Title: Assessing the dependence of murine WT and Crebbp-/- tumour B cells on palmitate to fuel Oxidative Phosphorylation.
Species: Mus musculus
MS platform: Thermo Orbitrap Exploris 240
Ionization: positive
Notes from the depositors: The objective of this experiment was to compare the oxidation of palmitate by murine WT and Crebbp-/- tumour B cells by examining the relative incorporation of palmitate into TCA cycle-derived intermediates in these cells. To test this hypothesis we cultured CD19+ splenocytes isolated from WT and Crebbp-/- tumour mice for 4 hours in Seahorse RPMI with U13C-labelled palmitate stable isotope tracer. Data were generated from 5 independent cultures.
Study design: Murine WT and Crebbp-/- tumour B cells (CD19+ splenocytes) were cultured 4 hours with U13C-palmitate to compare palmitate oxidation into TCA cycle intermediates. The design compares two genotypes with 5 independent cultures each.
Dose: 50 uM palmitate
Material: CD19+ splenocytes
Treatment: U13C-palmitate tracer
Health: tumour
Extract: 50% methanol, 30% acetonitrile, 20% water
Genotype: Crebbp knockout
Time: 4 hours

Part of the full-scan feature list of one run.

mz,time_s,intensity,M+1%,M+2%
223.144,914,8.4e4,-,-
175.133,914,7.5e4,-,-
316.189,914,7.1e4,-,-
316.921,914,6.8e4,-,-
161.107,915,2.9e5,-,-
804.758,915,2.8e5,-,-
833.786,915,2.6e5,-,-
426.869,915,2.6e5,-,-
739.816,915,2.4e5,-,-
340.896,915,1.5e5,-,-
122.058,915,1.2e5,-,-
790.324,915,1.1e5,-,-
666.323,915,8.5e4,46,-
286.928,915,8.2e4,-,-
234.902,915,8.1e4,-,-
435.855,915,7.8e4,-,-
197.115,915,6.6e4,-,-
865.287,916,1.3e5,-,-
602.350,916,7.6e4,-,-
271.188,916,7.6e4,-,-
106.086,916,6.9e4,-,-
95.061,917,1.5e6,-,-
168.952,917,8.3e4,-,-
168.954,917,5.9e4,-,-
194.084,918,1.9e5,-,-
102.055,919,5.4e5,-,-
212.088,919,9.5e4,-,-
194.118,921,1.0e6,-,-
198.120,922,6.5e4,-,-
144.927,923,7.4e5,-,-
194.085,923,3.0e5,-,-
212.089,923,1.4e5,-,-
819.790,924,9.7e4,-,-
777.799,924,8.3e4,-,-
808.799,924,7.3e4,-,-
194.118,925,1.0e6,-,-
766.808,925,8.3e4,-,-
850.791,925,7.9e4,-,-
724.817,925,5.5e4,-,-
670.804,926,1.4e5,-,-
816.787,926,1.3e5,-,-
608.804,926,9.7e4,-,-
692.786,926,8.4e4,-,-
568.785,926,8.0e4,-,-
754.786,926,8.0e4,-,-
502.813,926,7.8e4,-,-
630.786,926,6.7e4,-,-
861.782,926,6.3e4,-,-
838.770,926,6.0e4,-,-
743.795,926,5.9e4,-,-
356.856,927,4.2e5,-,-
396.849,927,3.2e5,-,-
462.821,927,1.9e5,-,-
440.838,927,1.8e5,-,-
542.857,927,1.7e5,-,-
648.822,927,1.6e5,-,-
502.839,927,1.4e5,-,-
732.804,927,1.3e5,-,-
564.839,927,1.3e5,-,-
586.821,927,1.3e5,-,-
524.821,927,1.1e5,-,-
546.803,927,7.1e4,-,-
710.822,927,5.6e4,-,-
250.892,928,1.2e6,3,8
214.091,928,9.3e5,-,-
78.956,928,8.8e5,-,-
290.884,928,8.3e5,-,-
334.874,928,3.4e5,-,-
418.857,928,1.8e5,-,-
312.892,928,1.2e5,-,-
480.857,928,1.2e5,-,-
396.875,928,1.0e5,-,-
748.778,928,9.6e4,-,-
268.902,928,9.0e4,-,-
686.778,928,9.0e4,-,-
224.913,928,7.6e4,-,-
832.760,928,7.6e4,-,-
292.882,928,5.8e4,-,-
827.923,928,5.6e4,-,-
184.920,929,7.5e5,-,-
104.071,929,5.9e5,4,-
412.823,929,1.7e5,-,-
212.088,929,1.5e5,-,-
478.794,929,1.4e5,-,-
664.796,929,1.3e5,-,-
580.813,929,1.2e5,-,-
518.813,929,9.9e4,-,-
456.812,929,9.6e4,-,-
764.752,929,9.4e4,-,-
602.795,929,8.6e4,-,-
540.795,929,7.0e4,-,-
186.918,929,5.9e4,-,-
848.735,929,5.8e4,-,-
94.930,930,7.5e5,-,-
306.858,930,5.4e5,-,-
372.830,930,2.9e5,-,-
350.848,930,2.5e5,-,-
558.831,930,1.4e5,-,-
434.831,930,1.2e5,-,-
680.770,930,9.8e4,-,-
702.752,930,9.7e4,-,-
494.768,930,9.7e4,-,-
412.848,930,8.3e4,-,-
496.831,930,8.1e4,-,-
618.769,930,7.5e4,-,-
534.787,930,6.9e4,-,-
266.866,931,9.1e5,-,-
388.804,931,2.1e5,-,-
146.926,931,1.5e5,-,-
574.805,931,1.3e5,-,-
596.787,931,1.3e5,-,-
696.744,931,1.3e5,-,-
428.797,931,1.2e5,-,-
512.805,931,1.0e5,-,-
328.866,931,9.3e4,-,-
510.742,931,8.9e4,-,-
718.726,931,8.0e4,-,-
472.786,931,7.3e4,-,-
308.856,931,7.2e4,-,-
366.822,932,2.3e5,-,-
268.864,932,1.4e5,-,-
450.804,932,9.9e4,-,-
780.726,932,8.3e4,-,-
796.700,932,7.2e4,-,-
828.090,932,6.9e4,81,-
634.743,932,6.6e4,-,-
550.761,932,6.4e4,-,-
78.956,932,1.3e6,-,-
200.894,932,7.3e5,-,-
322.832,932,4.1e5,-,-
212.098,932,3.3e5,-,-
404.778,932,1.5e5,-,-
612.761,932,1.2e5,-,-
428.822,932,9.9e4,-,-
324.830,932,9.4e4,-,-
528.779,932,9.3e4,-,-
80.954,932,8.9e4,-,-
444.770,932,8.1e4,-,-
650.717,932,7.9e4,-,-
566.735,932,7.0e4,-,-
734.700,932,6.5e4,-,-
282.840,933,9.5e5,3,22
590.779,933,1.7e5,-,-
628.735,933,1.5e5,-,-
344.840,933,1.2e5,-,-
202.892,933,1.2e5,-,-
712.718,933,1.1e5,-,-
812.674,933,8.2e4,-,-
750.673,933,7.1e4,-,-
488.760,933,6.6e4,-,-
178.873,934,7.9e5,-,-
444.796,934,1.5e5,-,-
340.804,934,8.7e4,-,-
466.778,934,8.6e4,-,-
504.735,934,7.2e4,-,-
730.690,934,6.6e4,51,-
460.745,934,5.6e4,-,-
194.118,935,1.0e6,-,-
216.868,935,7.7e5,-,-
234.840,935,8.2e4,-,-
384.794,935,7.3e4,-,-
260.858,935,7.2e4,-,-
582.709,935,7.1e4,-,-
828.648,935,7.1e4,-,-
400.768,935,6.8e4,-,-
202.078,936,1.3e6,-,-
96.928,936,5.2e5,-,-
338.806,936,2.8e5,-,-
382.796,936,2.5e5,-,-
218.866,936,1.6e5,-,-
420.752,936,1.1e5,-,-
482.752,936,1.0e5,-,-
666.691,936,7.7e4,-,-
462.768,936,5.7e4,-,-
421.174,937,4.5e5,22,9
398.770,937,1.9e5,-,-
606.753,937,1.8e5,-,-
360.814,937,1.4e5,-,-
728.692,937,1.3e5,44,-
544.753,937,1.0e5,-,-
277.095,937,9.3e4,-,-
332.162,937,8.0e4,-,-
180.872,937,7.5e4,-,-
624.725,937,7.5e4,-,-
522.771,937,6.9e4,-,-
370.754,937,6.9e4,-,-
630.733,937,5.7e4,-,-
298.814,938,8.3e5,3,32
252.049,938,3.0e5,-,-
232.842,938,2.8e5,-,-
622.727,938,1.9e5,-,-
644.709,938,1.6e5,-,-
376.788,938,1.3e5,-,-
276.832,938,1.0e5,-,-
560.727,938,9.6e4,-,-
476.744,938,8.9e4,-,-
356.778,938,7.5e4,-,-
682.665,938,7.1e4,-,-
414.744,938,6.9e4,-,-
746.664,938,6.6e4,65,54
662.682,938,6.6e4,54,-
138.920,938,5.9e4,-,-
314.788,939,3.3e5,-,-
198.923,939,1.8e5,-,-
660.683,939,1.3e5,-,-
744.666,939,1.3e5,-,-
316.786,939,1.1e5,-,-
646.707,939,9.5e4,-,-
766.648,939,6.8e4,-,-
844.622,939,6.3e4,-,-
638.701,939,6.1e4,-,-
760.640,939,6.0e4,-,-
782.621,939,5.9e4,-,-
706.709,939,5.6e4,-,-
102.055,940,6.1e5,-,-
243.981,940,3.3e5,-,-
354.780,940,2.0e5,-,-
460.770,940,1.5e5,-,-
288.007,940,8.5e4,-,-
608.751,940,6.2e4,-,-
498.726,940,6.2e4,-,-
213.101,940,6.0e4,-,-
214.091,941,1.1e6,-,-
251.054,941,4.3e5,13,-
186.124,943,4.3e5,-,-
252.049,944,3.4e5,-,-
194.118,945,1.1e6,-,-
232.040,945,9.8e4,-,-
709.792,945,7.0e4,-,-
104.071,945,7.3e5,-,-
228.196,946,1.9e5,-,-
709.935,946,9.5e4,-,-
596.787,946,6.1e4,-,-
212.089,947,2.2e5,-,-
710.078,947,6.9e4,-,-
327.008,947,5.6e4,-,-
306.858,948,2.5e5,-,-
350.848,948,1.2e5,-,-
412.823,948,5.6e4,-,-
214.091,949,1.5e6,-,-
144.927,949,6.9e5,-,-
250.892,949,3.5e5,-,-
372.830,949,1.0e5,-,-
300.841,949,7.3e4,-,-
196.878,949,7.2e4,-,-
218.860,949,6.0e4,-,-
194.085,950,6.4e5,-,-
184.920,950,3.3e5,-,-
290.884,951,1.6e5,-,-
234.870,951,8.6e4,-,-
334.874,951,7.1e4,-,-
104.071,952,8.7e5,-,-
234.918,952,1.4e5,-,-
168.946,952,1.2e5,-,-
202.918,952,8.0e4,-,-
242.878,952,6.7e4,-,-
194.118,953,1.0e6,-,-
312.026,953,8.8e4,-,-
272.033,953,7.3e4,-,-
377.997,953,6.2e4,-,-
284.867,954,9.5e4,-,-
252.049,955,2.8e5,-,-
180.904,955,1.2e5,-,-
710.221,955,7.6e4,-,-
194.085,956,7.6e5,-,-
128.954,956,3.6e5,-,-
258.852,956,6.2e4,-,-
242.911,956,5.9e4,-,-
274.910,956,5.7e4,-,-
202.886,957,6.5e4,-,-
228.007,958,1.0e5,-,-
178.903,958,9.5e4,-,-
194.118,959,1.0e6,-,-
194.085,960,8.4e5,-,-
218.896,960,1.3e5,-,-
461.139,961,4.9e5,-,-
672.227,961,1.2e5,28,-
463.136,961,6.5e4,-,-
186.124,962,4.5e5,-,-
276.196,963,2.9e5,-,-
362.023,963,7.4e4,-,-
186.912,965,6.8e4,-,-
194.118,968,1.0e6,-,-
194.085,969,9.0e5,-,-
118.086,969,5.9e5,-,-
212.090,969,3.5e5,-,-
128.082,969,1.7e5,-,-
453.152,969,8.7e4,-,-
104.071,970,1.0e6,-,-
296.052,971,1.2e5,-,-
118.086,973,6.0e5,-,-
277.199,974,6.4e4,-,-
97.991,975,2.7e5,-,-
164.930,975,1.3e5,-,-
142.948,977,1.0e5,-,-
268.893,977,9.8e4,-,-
186.124,978,4.2e5,-,-
212.088,979,3.4e5,-,-
212.107,979,9.8e4,-,-
194.118,981,9.9e5,-,-
118.086,981,5.9e5,-,-
445.667,982,6.5e4,-,-
186.124,985,4.5e5,-,-
252.049,985,9.2e4,-,-
212.052,985,6.8e4,-,-
339.621,986,1.6e5,26,-
198.124,987,1.2e5,-,-
126.055,987,8.0e4,-,-
92.071,988,8.1e4,-,-
296.926,989,9.7e4,-,-
100.039,989,5.8e4,-,-
212.079,990,8.1e4,-,-
212.053,990,7.0e4,-,-
186.124,991,4.5e5,-,-
212.088,991,4.2e5,-,-
202.922,991,1.8e5,-,-
406.189,992,5.3e5,-,-
405.200,992,3.0e5,-,-
222.113,992,1.8e5,-,-
162.929,992,1.6e5,-,-
550.709,992,6.8e4,-,-
118.086,993,6.2e5,-,-
657.256,993,1.5e5,-,-
263.146,993,1.1e5,-,-
600.284,994,1.2e5,-,-
100.078,994,6.2e4,-,-
186.944,995,1.1e5,-,-
512.235,995,8.1e4,-,-
202.078,996,1.3e6,-,-
216.066,996,1.0e5,-,-
354.036,996,9.2e4,-,-
616.288,996,5.8e4,-,-
244.191,997,5.9e4,-,-
232.118,997,5.7e4,-,-
194.118,999,1.0e6,-,-
129.066,999,7.8e4,-,-
172.133,999,6.5e4,-,-
236.073,1000,2.8e5,-,-
74.060,1000,2.1e5,-,-
658.248,1000,8.5e4,-,-
406.202,1000,8.5e4,-,-
218.949,1001,8.3e4,-,-
427.154,1001,5.6e4,-,-
710.078,1002,6.7e4,-,-
258.153,1002,6.2e4,-,-
139.018,1003,1.8e5,-,-
175.133,1003,5.6e4,-,-
186.124,1004,4.5e5,-,-
502.728,1004,9.8e4,-,-
374.904,1004,7.8e4,-,-
104.071,1005,1.2e6,6,-
447.161,1005,1.3e5,-,-
212.137,1007,8.8e4,-,-
120.972,1009,6.3e4,-,-
123.040,1010,2.6e5,-,-
397.184,1012,1.7e5,-,-
77.070,1012,9.1e4,-,-
152.047,1012,8.7e4,-,-
656.253,1013,5.6e5,-,-
511.733,1013,1.7e5,-,-
202.078,1014,1.4e6,-,-
186.124,1014,4.4e5,-,-
187.108,1014,1.1e5,-,-
118.086,1015,6.3e5,-,-
212.089,1015,4.5e5,-,-
252.049,1015,6.7e4,-,-
243.149,1017,5.8e4,-,-
194.118,1018,1.1e6,-,-
406.691,1018,1.8e5,-,-
323.175,1018,1.6e5,-,-
104.071,1019,1.1e6,-,-
290.123,1019,1.3e5,-,-
212.079,1019,7.7e4,-,-
710.222,1019,6.4e4,-,-
315.159,1022,2.2e5,13,-
257.153,1022,8.7e4,-,-
332.186,1022,8.2e4,-,-
194.118,1024,1.1e6,-,-
578.274,1024,1.0e5,33,-
301.147,1027,6.2e4,-,-
186.124,1029,5.1e5,-,-
424.187,1030,1.5e5,20,-
425.179,1031,9.2e4,-,-
212.110,1031,8.0e4,-,-
118.086,1032,5.9e5,-,-
120.066,1032,7.2e4,-,-
582.273,1034,8.4e4,-,-
188.092,1034,5.8e4,-,-
186.124,1035,4.5e5,-,-
343.165,1035,9.7e4,-,-
351.938,1035,6.8e4,-,-
270.148,1035,5.8e4,-,-
197.017,1036,9.7e4,-,-
146.081,1036,7.9e4,-,-
104.071,1037,1.2e6,-,-
118.086,1038,6.6e5,-,-
215.094,1038,2.8e5,-,-
190.107,1038,1.4e5,-,-
224.128,1038,6.1e4,-,-
423.183,1038,9.7e5,-,-
